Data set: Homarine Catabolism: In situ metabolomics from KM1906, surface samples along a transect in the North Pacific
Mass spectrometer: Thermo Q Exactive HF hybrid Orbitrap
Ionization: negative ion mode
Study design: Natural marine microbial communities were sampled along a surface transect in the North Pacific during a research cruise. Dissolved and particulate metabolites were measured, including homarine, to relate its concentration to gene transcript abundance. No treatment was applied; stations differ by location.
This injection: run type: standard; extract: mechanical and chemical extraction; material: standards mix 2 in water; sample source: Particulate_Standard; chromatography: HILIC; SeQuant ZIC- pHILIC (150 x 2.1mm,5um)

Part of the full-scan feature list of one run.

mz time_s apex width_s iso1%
273.883 533 6.2e4 28 -
155.016 534 1.7e5 17 -
404.069 534 1.1e5 19 -
281.964 534 9.6e4 17 -
353.007 534 7.6e4 11 -
105.935 534 6.8e4 34 -
365.106 534 6.6e4 15 -
331.025 535 4.2e5 13 -
309.043 535 3.3e5 13 -
79.956 535 2.0e5 21 -
215.992 535 1.5e5 16 -
483.938 535 1.3e5 19 -
339.200 535 7.1e4 21 -
407.957 536 1.2e5 15 -
227.069 536 1.2e5 43 -
169.086 536 7.8e4 21 -
99.925 536 7.3e4 36 -
283.630 536 5.4e4 5 -
61.017 537 1.8e5 5 -
99.008 537 6.6e4 5 -
313.931 538 1.8e5 56 -
211.912 538 1.6e5 8 -
212.132 538 1.4e5 65 -
339.904 538 6.9e4 33 -
61.017 539 1.9e5 3 -
173.984 539 7.9e4 14 -
350.861 541 5.8e4 15 -
459.092 542 1.4e5 4 -
168.049 542 9.1e4 15 -
124.002 542 5.6e4 37 -
107.043 542 1.2e5 12 -
151.039 543 7.1e4 25 -
437.109 544 1.8e5 12 -
91.029 545 3.9e5 6 -
145.051 545 3.5e5 6 -
82.029 545 3.1e5 7 -
92.024 545 2.9e5 7 -
82.040 545 2.8e5 5 -
65.013 545 2.7e5 6 -
120.056 545 2.5e5 5 -
68.013 545 2.4e5 7 -
123.055 545 2.3e5 4 -
121.051 545 2.3e5 5 -
110.035 545 1.9e5 6 -
134.035 545 1.9e5 13 -
163.062 545 1.9e5 11 -
81.045 545 1.6e5 10 -
102.055 545 1.5e5 100 -
65.997 545 1.4e5 7 -
114.018 545 1.4e5 10 -
284.089 545 1.1e5 18 -
199.007 545 9.4e4 87 -
370.869 545 6.4e4 34 -
288.909 545 6.0e4 9 -
146.035 545 5.6e4 10 -
72.008 545 5.0e4 6 -
140.071 546 7.3e4 6 -
214.081 547 4.2e5 5 -
304.066 547 3.1e5 19 -
366.067 547 9.2e4 12 -
162.066 547 6.9e4 10 -
215.009 547 6.8e4 15 -
127.075 548 7.5e4 7 -
565.176 549 1.2e5 14 -
293.891 549 5.6e4 5 -
344.059 550 1.1e5 16 -
217.072 550 8.9e4 14 -
198.954 550 5.8e4 17 -
99.925 550 5.5e4 10 -
117.928 551 1.7e5 96 -
137.986 551 7.1e4 42 -
78.958 551 6.0e4 12 -
203.056 551 4.9e4 9 -
287.077 552 3.2e5 14 15
457.103 552 1.3e5 23 -
396.865 552 5.8e4 22 -
215.092 552 1.9e5 17 -
203.092 552 1.6e5 20 -
477.079 552 1.2e5 21 -
141.000 553 2.4e5 18 -
227.546 553 2.4e5 23 -
297.153 553 7.8e4 13 -
212.240 553 6.2e4 13 -
196.903 554 9.5e4 43 -
807.135 554 6.2e4 16 -
158.126 554 5.8e4 11 -
336.899 555 1.5e5 31 -
170.996 555 1.1e5 13 -
87.008 555 8.5e4 19 -
124.051 555 8.2e4 9 -
255.089 555 8.0e4 18 -
157.086 555 7.6e4 27 -
269.942 555 7.3e4 15 -
111.019 555 6.4e4 28 -
350.861 555 5.7e4 7 -
111.044 555 5.0e4 7 -
201.100 556 1.1e5 13 -
164.034 556 8.7e4 34 -
188.100 556 5.4e4 14 -
272.883 557 2.3e5 55 -
533.075 557 1.4e5 16 -
163.062 557 1.3e5 10 -
107.043 557 1.3e5 8 -
95.024 557 1.1e5 11 -
81.045 557 9.9e4 10 -
138.066 557 8.4e4 13 -
111.055 557 8.3e4 10 -
137.035 557 8.1e4 14 -
339.200 557 7.5e4 23 -
125.034 557 6.9e4 7 -
109.941 557 4.6e4 12 -
220.090 558 3.0e5 12 -
195.905 558 2.5e5 69 -
141.000 558 2.2e5 9 -
312.001 558 1.3e5 13 -
474.843 558 8.0e4 20 -
370.869 558 6.2e4 11 -
157.050 559 2.7e5 25 -
786.155 559 2.5e5 14 -
392.574 559 2.3e5 16 -
806.131 559 1.5e5 19 -
206.163 559 8.2e4 10 -
188.092 559 6.2e4 33 -
146.081 559 4.8e4 9 -
91.029 560 3.7e5 11 -
145.051 560 2.9e5 10 -
118.040 560 2.3e5 5 -
171.066 560 2.0e5 23 -
150.066 560 1.9e5 9 -
136.051 560 1.8e5 14 -
393.053 560 1.8e5 11 -
131.035 560 1.7e5 4 -
148.051 560 1.7e5 10 -
186.078 560 1.4e5 6 -
260.114 560 1.3e5 25 -
147.067 560 1.2e5 9 -
107.024 560 1.1e5 9 -
113.060 560 1.1e5 26 -
133.051 560 1.1e5 6 -
122.035 560 1.0e5 11 -
440.178 560 9.4e4 13 -
93.008 560 6.2e4 10 -
129.018 560 5.4e4 20 -
203.056 560 4.7e4 8 -
227.072 561 1.0e5 16 -
192.911 561 1.0e5 23 -
99.008 561 6.8e4 12 -
165.040 561 5.6e4 4 -
229.071 562 6.0e4 7 -
88.987 562 4.7e4 11 -
61.001 566 1.5e5 8 -
414.876 566 1.0e5 19 -
174.961 567 9.2e4 75 -
181.059 568 3.0e5 18 -
212.019 568 1.0e5 7 -
162.959 568 5.1e4 9 -
242.176 569 1.0e5 18 -
225.049 569 9.2e4 17 -
393.009 569 1.7e5 12 -
142.063 569 1.1e5 14 -
411.089 569 8.9e4 39 -
83.013 569 8.4e4 24 -
242.103 569 7.7e4 21 -
560.875 569 7.4e4 4 -
215.009 569 7.2e4 14 -
99.044 569 5.3e4 8 -
134.972 570 7.3e4 44 -
124.005 570 6.7e4 8 -
227.057 570 6.1e4 15 -
65.997 571 1.8e5 6 -
150.066 571 1.5e5 5 -
122.035 571 1.2e5 15 -
107.024 571 1.0e5 15 -
111.055 571 9.4e4 10 -
186.078 571 7.8e4 14 -
137.035 571 6.9e4 24 -
177.077 571 5.9e4 7 -
125.035 571 5.9e4 10 -
103.998 571 5.0e4 16 -
109.941 571 4.8e4 6 -
61.017 572 2.5e5 14 -
212.236 572 1.0e5 20 -
401.055 572 5.4e4 10 -
352.155 572 5.0e4 8 -
130.040 573 2.0e5 19 -
131.035 573 1.8e5 10 -
206.163 573 6.5e4 19 -
203.041 574 1.4e5 20 -
469.179 574 5.0e4 8 -
174.954 575 3.9e5 84 -
233.924 575 1.7e5 21 -
234.921 575 1.1e5 54 -
337.014 575 9.4e4 10 -
345.115 575 6.0e4 10 -
565.236 576 3.1e5 9 20
155.946 576 2.5e5 28 -
61.017 577 2.5e5 7 -
168.049 577 7.1e4 32 -
122.966 577 6.7e4 21 -
156.943 578 1.9e5 32 -
